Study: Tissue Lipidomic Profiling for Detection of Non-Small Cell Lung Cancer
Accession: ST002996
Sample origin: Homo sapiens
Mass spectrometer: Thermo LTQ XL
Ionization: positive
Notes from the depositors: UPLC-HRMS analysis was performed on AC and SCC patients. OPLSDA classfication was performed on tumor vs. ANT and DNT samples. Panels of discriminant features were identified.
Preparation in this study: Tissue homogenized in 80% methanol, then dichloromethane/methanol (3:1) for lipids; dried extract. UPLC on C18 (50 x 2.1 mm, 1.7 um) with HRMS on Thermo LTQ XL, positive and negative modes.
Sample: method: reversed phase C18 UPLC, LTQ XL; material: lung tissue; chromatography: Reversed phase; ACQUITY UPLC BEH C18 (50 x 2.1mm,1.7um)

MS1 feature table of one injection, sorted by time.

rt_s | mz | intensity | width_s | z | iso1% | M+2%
40 | 368.3003 | 1.2e6 | 7 | - | - | -
40 | 345.2032 | 1.1e6 | 7 | - | - | -
40 | 261.2211 | 1.1e6 | 15 | - | - | -
40 | 427.0944 | 7.7e5 | 18 | - | - | -
40 | 530.2327 | 7.2e5 | 11 | - | - | -
40 | 422.3032 | 4.5e5 | 17 | - | - | -
40 | 271.6864 | 4.4e5 | 13 | - | - | -
40 | 113.0841 | 4.1e5 | 10 | - | - | -
40 | 395.3625 | 3.6e5 | 12 | - | - | -
42 | 294.2061 | 1.6e6 | 7 | - | - | -
42 | 385.2698 | 1.4e6 | 7 | - | - | -
42 | 434.3838 | 1.2e6 | 7 | - | - | -
42 | 412.3394 | 1.1e6 | 5 | - | - | -
42 | 368.3141 | 1.0e6 | 8 | - | - | -
42 | 341.2430 | 1.0e6 | 7 | - | - | -
42 | 139.1229 | 8.2e5 | 48 | - | - | -
42 | 420.3103 | 8.1e5 | 7 | - | - | -
42 | 277.1790 | 8.1e5 | 8 | - | - | -
42 | 219.1955 | 6.5e5 | 7 | - | - | -
42 | 339.3003 | 6.1e5 | 13 | - | - | -
42 | 151.0965 | 3.1e5 | 22 | - | - | -
44 | 314.3415 | 1.7e6 | 8 | - | - | -
44 | 464.3366 | 1.3e6 | 8 | - | - | -
44 | 446.3258 | 9.3e5 | 10 | 1 | 34 | -
44 | 270.2431 | 7.6e5 | 12 | - | - | -
44 | 295.2012 | 6.9e5 | 10 | - | - | -
44 | 465.3430 | 6.5e5 | 7 | - | - | -
44 | 235.1691 | 6.2e5 | 10 | - | - | -
44 | 1053.9788 | 4.7e5 | 17 | - | - | -
44 | 598.4516 | 4.6e5 | 7 | - | - | -
44 | 319.2736 | 4.1e5 | 12 | - | - | -
45 | 397.3784 | 1.9e6 | 12 | 1 | 25 | -
45 | 279.2315 | 1.9e6 | 13 | - | - | -
45 | 171.1015 | 1.7e6 | 7 | - | - | -
45 | 383.3628 | 1.7e6 | 12 | 1 | 22 | -
45 | 361.2732 | 1.4e6 | 8 | - | - | -
45 | 401.3733 | 1.3e6 | 7 | - | - | -
45 | 621.3024 | 1.2e6 | 8 | 1 | 32 | -
45 | 369.3471 | 9.3e5 | 18 | - | - | -
45 | 620.4359 | 9.1e5 | 8 | - | - | -
45 | 245.2262 | 8.3e5 | 15 | - | - | -
45 | 528.4099 | 8.1e5 | 8 | - | - | -
45 | 115.0392 | 8.0e5 | 5 | - | - | -
45 | 546.2823 | 6.7e5 | 7 | - | - | -
45 | 357.3219 | 5.8e5 | 17 | - | - | -
45 | 572.4362 | 5.4e5 | 8 | - | - | -
45 | 315.3007 | 4.7e5 | 7 | - | - | -
45 | 170.0661 | 3.3e5 | 22 | - | - | -
45 | 133.0972 | 2.9e5 | 8 | - | - | -
47 | 576.4098 | 1.9e6 | 7 | 1 | 36 | -
47 | 466.3524 | 1.6e6 | 8 | - | - | -
47 | 440.3577 | 1.6e6 | 8 | 1 | 22 | -
47 | 472.3419 | 1.5e6 | 10 | 1 | 33 | -
47 | 121.0285 | 1.4e6 | 8 | - | - | -
47 | 268.2633 | 1.4e6 | 7 | - | - | -
47 | 484.3840 | 1.3e6 | 8 | 1 | 24 | -
47 | 304.2479 | 1.2e6 | 7 | - | - | -
47 | 332.3310 | 1.0e6 | 8 | - | - | -
47 | 190.0497 | 1.0e6 | 8 | - | - | -
47 | 167.0339 | 9.7e5 | 8 | - | - | -
47 | 603.2926 | 9.5e5 | 7 | - | - | -
47 | 355.3061 | 8.0e5 | 10 | - | - | -
47 | 185.1172 | 7.6e5 | 10 | - | - | -
47 | 295.2269 | 7.5e5 | 13 | - | - | -
47 | 358.9794 | 7.3e5 | 7 | - | - | -
47 | 390.3367 | 6.8e5 | 7 | - | - | -
47 | 366.2636 | 6.7e5 | 10 | - | - | -
47 | 522.2821 | 5.2e5 | 8 | - | - | -
47 | 518.3240 | 4.9e5 | 8 | - | - | -
47 | 224.2007 | 4.1e5 | 10 | - | - | -
47 | 407.3376 | 4.0e5 | 10 | - | - | -
47 | 408.2870 | 2.9e5 | 8 | - | - | -
49 | 396.3312 | 1.6e6 | 10 | - | - | -
49 | 389.1113 | 1.5e6 | 8 | - | - | -
49 | 337.2733 | 1.5e6 | 8 | - | - | -
49 | 286.2736 | 1.5e6 | 10 | - | - | -
49 | 509.2871 | 1.4e6 | 8 | - | - | -
49 | 297.0823 | 1.4e6 | 8 | - | - | -
49 | 568.3393 | 1.3e6 | 8 | - | - | -
49 | 200.2008 | 1.2e6 | 7 | - | - | -
49 | 223.0634 | 1.2e6 | 8 | - | - | -
49 | 421.2347 | 1.0e6 | 5 | - | - | -
49 | 371.1009 | 8.9e5 | 7 | - | - | -
49 | 472.3626 | 8.9e5 | 7 | - | - | -
49 | 392.3150 | 8.1e5 | 8 | - | - | -
49 | 371.3255 | 6.9e5 | 8 | - | - | -
49 | 303.2315 | 6.7e5 | 8 | - | - | -
49 | 198.1852 | 4.5e5 | 13 | - | - | -
49 | 489.2269 | 4.4e5 | 7 | - | - | -
50 | 368.4247 | 2.7e6 | 8 | 1 | 24 | -
50 | 354.3362 | 2.3e6 | 8 | 1 | 25 | -
50 | 276.2320 | 2.1e6 | 10 | 1 | 20 | -
50 | 428.3367 | 1.8e6 | 8 | 1 | 26 | -
50 | 172.1153 | 1.7e6 | 7 | - | - | -
50 | 352.3054 | 1.6e6 | 15 | 1 | 21 | -
50 | 326.3778 | 1.5e6 | 8 | - | - | -
50 | 383.0702 | 1.4e6 | 8 | - | - | -
50 | 383.2787 | 1.2e6 | 7 | - | - | -
50 | 364.2609 | 1.2e6 | 8 | - | - | -
50 | 722.5039 | 1.2e6 | 8 | - | - | -
50 | 335.2788 | 1.1e6 | 10 | - | - | -
50 | 434.1695 | 1.1e6 | 7 | - | - | -
50 | 385.0679 | 8.7e5 | 7 | - | - | -
50 | 766.5300 | 8.6e5 | 7 | 1 | 42 | -
50 | 372.3468 | 8.3e5 | 8 | - | - | -
50 | 370.3312 | 6.7e5 | 10 | - | - | -
50 | 288.1987 | 6.3e5 | 7 | - | - | -
50 | 441.1881 | 6.1e5 | 7 | - | - | -
50 | 380.3365 | 6.0e5 | 10 | - | - | -
50 | 810.5559 | 5.6e5 | 7 | - | - | -
50 | 366.3363 | 5.3e5 | 7 | - | - | -
50 | 581.5608 | 5.0e5 | 7 | - | - | -
50 | 582.2945 | 4.6e5 | 7 | - | - | -
50 | 321.2898 | 4.0e5 | 8 | - | - | -
50 | 566.3211 | 3.6e5 | 7 | - | - | -
50 | 266.2841 | 3.3e5 | 10 | - | - | -
50 | 491.2766 | 3.2e5 | 8 | - | - | -
50 | 415.3890 | 3.1e5 | 8 | - | - | -
50 | 1053.7782 | 2.7e5 | 17 | - | - | -
50 | 471.3291 | 2.5e5 | 12 | - | - | -
50 | 346.2715 | 2.3e5 | 12 | - | - | -
50 | 199.1804 | 2.1e5 | 50 | - | - | -
50 | 124.0394 | 2.1e5 | 47 | - | - | -
52 | 308.2798 | 2.7e6 | 8 | - | - | -
52 | 371.3629 | 2.5e6 | 12 | 1 | 22 | -
52 | 634.4515 | 2.0e6 | 8 | 1 | 40 | -
52 | 336.3103 | 1.6e6 | 8 | - | - | -
52 | 678.4777 | 1.5e6 | 7 | 1 | 37 | -
52 | 403.2322 | 1.2e6 | 8 | - | - | -
52 | 448.2903 | 1.1e6 | 8 | - | - | -
52 | 572.3340 | 9.4e5 | 7 | - | - | -
52 | 416.3545 | 8.3e5 | 7 | - | - | -
52 | 348.2872 | 8.1e5 | 10 | - | - | -
52 | 492.3681 | 8.0e5 | 8 | - | - | -
52 | 462.4149 | 6.7e5 | 7 | - | - | -
52 | 462.3423 | 6.2e5 | 12 | 1 | 45 | -
52 | 570.3549 | 6.0e5 | 10 | 1 | 34 | -
52 | 554.2872 | 4.1e5 | 7 | - | - | -
52 | 281.2473 | 4.0e5 | 10 | - | - | -
52 | 313.2353 | 3.1e5 | 8 | - | - | -
52 | 297.2428 | 3.1e5 | 22 | - | - | -
52 | 113.1075 | 2.6e5 | 22 | - | - | -
52 | 413.3732 | 2.3e5 | 8 | - | - | -
54 | 324.2893 | 2.8e6 | 12 | 1 | 21 | -
54 | 530.2874 | 2.6e6 | 8 | - | - | -
54 | 590.4255 | 2.5e6 | 8 | 1 | 38 | -
54 | 287.2213 | 2.4e6 | 10 | 1 | 19 | -
54 | 322.2715 | 2.3e6 | 8 | 1 | 16 | -
54 | 468.3681 | 2.2e6 | 8 | 1 | 32 | -
54 | 247.2266 | 1.5e6 | 7 | - | - | -
54 | 258.2426 | 1.4e6 | 8 | - | - | -
54 | 595.5401 | 1.4e6 | 8 | 1 | 45 | -
54 | 385.3785 | 1.3e6 | 18 | 1 | 23 | -
54 | 281.2949 | 1.1e6 | 7 | - | - | -
54 | 625.5871 | 1.0e6 | 8 | - | - | -
54 | 558.2950 | 8.3e5 | 8 | 1 | 51 | -
54 | 474.3577 | 7.5e5 | 10 | 1 | 36 | -
54 | 542.3219 | 6.4e5 | 12 | - | - | -
54 | 574.3187 | 5.7e5 | 7 | - | - | -
54 | 226.2164 | 5.0e5 | 7 | - | - | -
54 | 282.2956 | 4.4e5 | 7 | - | - | -
54 | 436.3277 | 4.1e5 | 7 | - | - | -
54 | 264.2684 | 4.0e5 | 10 | - | - | -
54 | 172.1331 | 3.6e5 | 12 | - | - | -
54 | 292.2844 | 3.5e5 | 7 | - | - | -
54 | 299.2582 | 3.2e5 | 15 | - | - | -
54 | 151.0352 | 2.9e5 | 22 | - | - | -
54 | 338.2451 | 2.6e5 | 7 | - | - | -
54 | 498.3994 | 2.6e5 | 8 | - | - | -
54 | 362.2455 | 2.4e5 | 8 | - | - | -
55 | 342.3726 | 2.8e6 | 8 | 1 | 21 | -
55 | 546.3995 | 2.5e6 | 8 | 1 | 26 | -
55 | 478.2925 | 2.4e6 | 10 | 1 | 24 | -
55 | 502.3734 | 2.3e6 | 8 | 1 | 32 | -
55 | 332.2790 | 1.8e6 | 10 | - | - | -
55 | 482.3240 | 1.7e6 | 8 | 1 | 26 | -
55 | 398.2323 | 1.3e6 | 8 | - | - | -
55 | 252.2683 | 8.2e5 | 8 | - | - | -
55 | 528.3083 | 8.2e5 | 10 | - | - | -
55 | 334.3100 | 6.2e5 | 7 | - | - | -
55 | 479.2608 | 4.9e5 | 7 | - | - | -
55 | 350.3050 | 4.9e5 | 25 | - | - | -
55 | 224.1279 | 3.7e5 | 53 | - | - | -
55 | 430.3525 | 3.2e5 | 7 | - | - | -
57 | 444.4040 | 2.3e6 | 10 | 1 | 32 | -
57 | 458.3472 | 1.7e6 | 7 | 1 | 28 | -
57 | 546.3553 | 1.6e6 | 10 | 1 | 34 | -
57 | 555.2917 | 9.9e5 | 10 | 1 | 34 | -
57 | 573.3030 | 8.1e5 | 8 | - | - | -
57 | 199.1691 | 7.1e5 | 8 | - | - | -
57 | 498.2824 | 5.5e5 | 10 | - | - | -
57 | 330.3568 | 5.3e5 | 7 | - | - | -
57 | 566.4423 | 4.0e5 | 8 | - | - | -
57 | 564.3928 | 3.3e5 | 12 | - | - | -
57 | 126.0550 | 2.2e5 | 45 | - | - | -
59 | 524.2979 | 2.9e6 | 10 | 1 | 22 | -
59 | 414.3207 | 1.1e6 | 8 | 1 | 30 | -
59 | 429.4047 | 8.6e5 | 27 | 1 | 36 | -
59 | 313.2732 | 7.6e5 | 15 | - | - | -
59 | 599.3183 | 7.3e5 | 10 | 1 | 30 | -
59 | 688.5195 | 5.5e5 | 7 | - | - | -
59 | 732.5455 | 4.2e5 | 7 | - | - | -
59 | 341.3520 | 4.0e5 | 7 | - | - | -
59 | 508.3391 | 3.9e5 | 8 | - | - | -
59 | 116.1072 | 1.9e5 | 38 | - | - | -
60 | 531.2733 | 2.4e6 | 8 | 1 | 40 | 12
60 | 342.3361 | 2.3e6 | 8 | - | - | -
60 | 511.3025 | 2.1e6 | 10 | 1 | 31 | -
60 | 548.3000 | 2.1e6 | 8 | 1 | 37 | -
60 | 314.3048 | 1.8e6 | 10 | 1 | 23 | -
60 | 476.3732 | 1.8e6 | 10 | 1 | 34 | -
60 | 346.9794 | 1.3e6 | 7 | - | - | -
60 | 618.3779 | 1.2e6 | 8 | 1 | 41 | -
60 | 467.2766 | 1.1e6 | 7 | - | - | -
60 | 784.5705 | 9.6e5 | 8 | - | - | -
60 | 632.3934 | 8.8e5 | 7 | - | - | -
60 | 644.4936 | 8.5e5 | 8 | 1 | 29 | -
60 | 581.3076 | 7.7e5 | 10 | - | - | -
60 | 296.2945 | 7.4e5 | 10 | - | - | -
60 | 311.2941 | 1.9e5 | 7 | - | - | -
60 | 142.0498 | 1.8e5 | 35 | - | - | -
60 | 650.4012 | 1.7e5 | 10 | - | - | -
62 | 371.1007 | 2.8e6 | 8 | 1 | 30 | 19
62 | 297.0821 | 2.5e6 | 8 | - | - | -
62 | 445.1197 | 2.0e6 | 8 | 1 | 44 | 24
62 | 523.2453 | 1.8e6 | 8 | 1 | 34 | -
62 | 576.3311 | 1.4e6 | 10 | 1 | 43 | -
62 | 556.4410 | 1.3e6 | 8 | 1 | 41 | -
62 | 350.3161 | 1.2e6 | 8 | - | - | -
62 | 493.2924 | 1.0e6 | 10 | 1 | 28 | -
62 | 600.4675 | 9.5e5 | 10 | 1 | 43 | -
62 | 501.0858 | 7.0e5 | 5 | - | - | -
62 | 507.2714 | 6.4e5 | 8 | - | - | -
62 | 242.2839 | 5.7e5 | 18 | - | - | -
62 | 299.0613 | 5.2e5 | 7 | - | - | -
62 | 298.0814 | 4.8e5 | 7 | - | - | -
62 | 167.0554 | 4.5e5 | 7 | - | - | -
62 | 209.1022 | 3.3e5 | 7 | - | - | -
62 | 224.0625 | 2.8e5 | 7 | - | - | -
62 | 449.2662 | 2.7e5 | 7 | - | - | -
62 | 355.0691 | 2.7e5 | 7 | - | - | -
62 | 437.3455 | 2.6e5 | 42 | - | - | -
62 | 548.4669 | 2.5e5 | 45 | - | - | -
62 | 438.3581 | 2.4e5 | 8 | - | - | -
64 | 399.3943 | 2.9e6 | 10 | 1 | 24 | -
64 | 323.3053 | 2.5e6 | 12 | 1 | 22 | -
64 | 261.2210 | 2.2e6 | 10 | 1 | 17 | -
64 | 223.0633 | 2.1e6 | 8 | - | - | -
64 | 512.4152 | 1.8e6 | 8 | 1 | 27 | -
64 | 368.3519 | 1.1e6 | 7 | - | - | -
64 | 344.3154 | 1.0e6 | 8 | 1 | 19 | -
64 | 524.3340 | 9.3e5 | 8 | - | - | -
64 | 312.3257 | 9.2e5 | 12 | - | - | -
64 | 240.2319 | 8.4e5 | 10 | - | - | -
64 | 300.2295 | 7.2e5 | 10 | - | - | -
64 | 399.3577 | 7.2e5 | 8 | - | - | -
64 | 572.3706 | 7.0e5 | 10 | 1 | 30 | -
64 | 149.0448 | 5.7e5 | 7 | - | - | -
64 | 316.2034 | 4.6e5 | 10 | - | - | -
64 | 243.2105 | 4.5e5 | 10 | - | - | -
64 | 496.4191 | 4.2e5 | 8 | - | - | -
64 | 653.6177 | 3.4e5 | 8 | - | - | -
64 | 441.4416 | 3.3e5 | 8 | - | - | -
64 | 413.3848 | 3.2e5 | 7 | - | - | -
64 | 610.3706 | 2.9e5 | 8 | - | - | -
64 | 462.2971 | 2.8e5 | 13 | - | - | -
65 | 286.3100 | 2.9e6 | 13 | 1 | 22 | -
65 | 326.3049 | 2.4e6 | 12 | 1 | 21 | -
65 | 468.3892 | 1.7e6 | 8 | 1 | 25 | -
65 | 376.3182 | 1.3e6 | 10 | - | - | -
65 | 530.3237 | 1.2e6 | 8 | - | - | -
65 | 594.3758 | 1.1e6 | 8 | 1 | 30 | -
65 | 526.4094 | 9.1e5 | 8 | 1 | 33 | -
65 | 410.2659 | 5.2e5 | 8 | - | - | -
65 | 319.2988 | 5.1e5 | 7 | - | - | -
65 | 658.5095 | 4.4e5 | 10 | - | - | -
65 | 376.3316 | 4.1e5 | 8 | - | - | -
65 | 344.3517 | 3.5e5 | 8 | - | - | -
65 | 479.3308 | 3.4e5 | 7 | - | - | -
65 | 124.0835 | 3.3e5 | 8 | - | - | -
65 | 308.2580 | 3.2e5 | 7 | - | - | -
65 | 435.3320 | 3.0e5 | 8 | - | - | -
65 | 580.3603 | 3.0e5 | 12 | - | - | -
65 | 702.5341 | 2.4e5 | 12 | - | - | -
65 | 266.2475 | 2.2e5 | 12 | - | - | -
65 | 396.8012 | 2.2e5 | 33 | - | - | -
67 | 470.3836 | 2.2e6 | 8 | 1 | 28 | -
67 | 397.3785 | 2.1e6 | 10 | 1 | 25 | -
67 | 117.1469 | 1.9e6 | 80 | - | - | -
67 | 424.3629 | 1.6e6 | 8 | 1 | 24 | -
67 | 374.3024 | 1.3e6 | 13 | 1 | 24 | -
67 | 560.3101 | 8.2e5 | 8 | 1 | 25 | -
67 | 453.4413 | 7.7e5 | 10 | - | - | -
67 | 439.4257 | 6.4e5 | 10 | - | - | -
67 | 348.2874 | 6.3e5 | 12 | - | - | -
67 | 390.2765 | 5.9e5 | 10 | - | - | -
67 | 614.4834 | 5.4e5 | 10 | 1 | 35 | -
67 | 550.3502 | 5.1e5 | 8 | - | - | -
67 | 702.4928 | 4.9e5 | 7 | - | - | -
67 | 596.2641 | 3.4e5 | 8 | - | - | -
67 | 558.3177 | 3.2e5 | 8 | - | - | -
67 | 335.2938 | 2.8e5 | 8 | - | - | -
67 | 393.2391 | 2.5e5 | 8 | - | - | -
67 | 411.3693 | 2.5e5 | 8 | - | - | -
67 | 116.1478 | 1.8e5 | 25 | - | - | -
69 | 674.4616 | 2.0e6 | 8 | 1 | 47 | 13
69 | 380.3364 | 1.3e6 | 8 | - | - | -
69 | 507.4878 | 1.1e6 | 7 | - | - | -
69 | 695.3908 | 1.0e6 | 8 | 1 | 39 | -
69 | 436.2814 | 6.7e5 | 8 | 1 | 28 | -
69 | 570.4566 | 5.9e5 | 15 | 1 | 39 | -
69 | 679.4170 | 5.5e5 | 7 | - | - | -
69 | 363.3102 | 5.3e5 | 8 | - | - | -
69 | 620.3914 | 4.6e5 | 10 | 1 | 38 | -
69 | 237.2210 | 4.5e5 | 8 | - | - | -
69 | 476.2749 | 4.3e5 | 7 | - | - | -
69 | 496.3988 | 4.1e5 | 10 | - | - | -
69 | 408.3681 | 2.5e5 | 10 | - | - | -
69 | 299.3055 | 2.4e5 | 12 | - | - | -
69 | 219.2106 | 2.1e5 | 17 | - | - | -
69 | 133.0794 | 1.7e5 | 28 | - | - | -
70 | 478.3891 | 1.2e6 | 10 | 1 | 36 | -
70 | 468.3251 | 1.2e6 | 8 | 1 | 29 | -
70 | 336.3103 | 9.6e5 | 8 | - | - | -
70 | 526.4307 | 9.4e5 | 10 | 1 | 30 | -
70 | 557.5033 | 8.7e5 | 8 | 1 | 42 | -
70 | 436.3417 | 7.2e5 | 45 | - | - | -
70 | 364.3414 | 3.6e5 | 10 | - | - | -
70 | 308.1672 | 3.6e5 | 7 | - | - | -
70 | 622.4067 | 3.6e5 | 10 | - | - | -
70 | 666.4325 | 3.4e5 | 8 | - | - | -
70 | 278.2115 | 3.0e5 | 8 | - | - | -
70 | 636.3860 | 2.0e5 | 13 | - | - | -
72 | 548.3705 | 1.8e6 | 10 | 1 | 30 | -
72 | 482.4049 | 9.7e5 | 13 | 1 | 24 | -
72 | 309.3259 | 9.7e5 | 7 | - | - | -
72 | 319.2839 | 9.7e5 | 8 | - | - | -
72 | 508.3032 | 6.4e5 | 7 | - | - | -
72 | 292.2844 | 3.8e5 | 7 | - | - | -
72 | 320.3152 | 2.8e5 | 10 | - | - | -
72 | 161.0596 | 2.3e5 | 7 | - | - | -
72 | 311.2571 | 1.9e5 | 13 | - | - | -
72 | 197.1648 | 1.5e5 | 7 | - | - | -
72 | 378.3576 | 1.3e5 | 17 | - | - | -
72 | 186.0437 | 1.1e5 | 20 | - | - | -
72 | 273.2211 | 1.1e5 | 12 | - | - | -
74 | 446.4200 | 1.7e6 | 10 | 1 | 27 | -
74 | 275.2582 | 1.4e6 | 8 | 1 | 19 | -
74 | 289.2728 | 6.7e5 | 15 | - | - | -
74 | 333.2994 | 4.0e5 | 17 | - | - | -
74 | 263.2497 | 2.3e5 | 8 | - | - | -
74 | 334.3306 | 2.2e5 | 15 | - | - | -
75 | 156.1383 | 1.5e6 | 10 | 1 | 12 | -
75 | 318.2192 | 1.4e6 | 17 | 1 | 24 | -
75 | 242.2475 | 1.1e6 | 10 | - | - | -
75 | 330.3001 | 1.0e6 | 8 | 1 | 23 | -
75 | 328.3206 | 9.8e5 | 20 | 1 | 23 | -
75 | 438.3785 | 9.3e5 | 12 | 1 | 24 | -
75 | 238.2165 | 7.1e5 | 12 | - | - | -
75 | 114.0915 | 6.1e5 | 176 | - | - | -
75 | 521.5036 | 5.6e5 | 8 | - | - | -
75 | 182.1539 | 5.4e5 | 13 | - | - | -
75 | 161.1324 | 4.2e5 | 15 | - | - | -
75 | 207.1743 | 4.1e5 | 10 | - | - | -
75 | 306.3004 | 3.9e5 | 17 | - | - | -
75 | 506.3240 | 3.9e5 | 10 | - | - | -
75 | 310.3106 | 3.7e5 | 10 | - | - | -
75 | 636.4230 | 3.7e5 | 12 | - | - | -
75 | 494.3406 | 3.3e5 | 7 | - | - | -
75 | 121.1013 | 3.1e5 | 13 | - | - | -
75 | 280.2108 | 2.7e5 | 12 | - | - | -
75 | 336.1275 | 2.2e5 | 7 | - | - | -
75 | 280.1394 | 2.0e5 | 10 | - | - | -
75 | 370.1592 | 1.9e5 | 12 | - | - | -
75 | 648.4219 | 1.4e5 | 8 | - | - | -
75 | 116.1393 | 1.4e5 | 22 | - | - | -
75 | 509.8849 | 1.3e5 | 17 | - | - | -
75 | 650.1309 | 1.3e5 | 10 | - | - | -
75 | 314.2683 | 1.3e5 | 10 | - | - | -
77 | 198.1851 | 2.3e6 | 12 | 1 | 14 | -
77 | 184.1695 | 2.0e6 | 12 | 1 | 11 | -
77 | 170.1538 | 1.5e6 | 12 | 1 | 12 | -
77 | 210.1851 | 1.2e6 | 13 | 1 | 17 | -
77 | 224.2007 | 1.2e6 | 13 | 1 | 14 | -
77 | 506.3600 | 1.2e6 | 8 | 1 | 29 | -
77 | 380.1876 | 1.1e6 | 13 | 1 | 20 | -
77 | 102.1245 | 1.0e6 | 20 | - | - | -
77 | 196.1695 | 8.6e5 | 13 | - | - | -
77 | 142.1226 | 8.6e5 | 13 | - | - | -
77 | 394.3523 | 7.4e5 | 15 | 1 | 23 | -
77 | 128.1071 | 6.4e5 | 13 | - | - | -
77 | 504.4045 | 6.3e5 | 8 | - | - | -
77 | 179.1793 | 6.3e5 | 13 | - | - | -
77 | 149.1324 | 5.8e5 | 13 | - | - | -
77 | 163.1480 | 5.7e5 | 10 | - | - | -
77 | 350.3260 | 5.3e5 | 18 | - | - | -
77 | 165.1637 | 5.2e5 | 13 | - | - | -
77 | 135.1168 | 4.5e5 | 12 | - | - | -
77 | 109.1015 | 4.1e5 | 12 | - | - | -
77 | 189.1636 | 3.7e5 | 12 | - | - | -
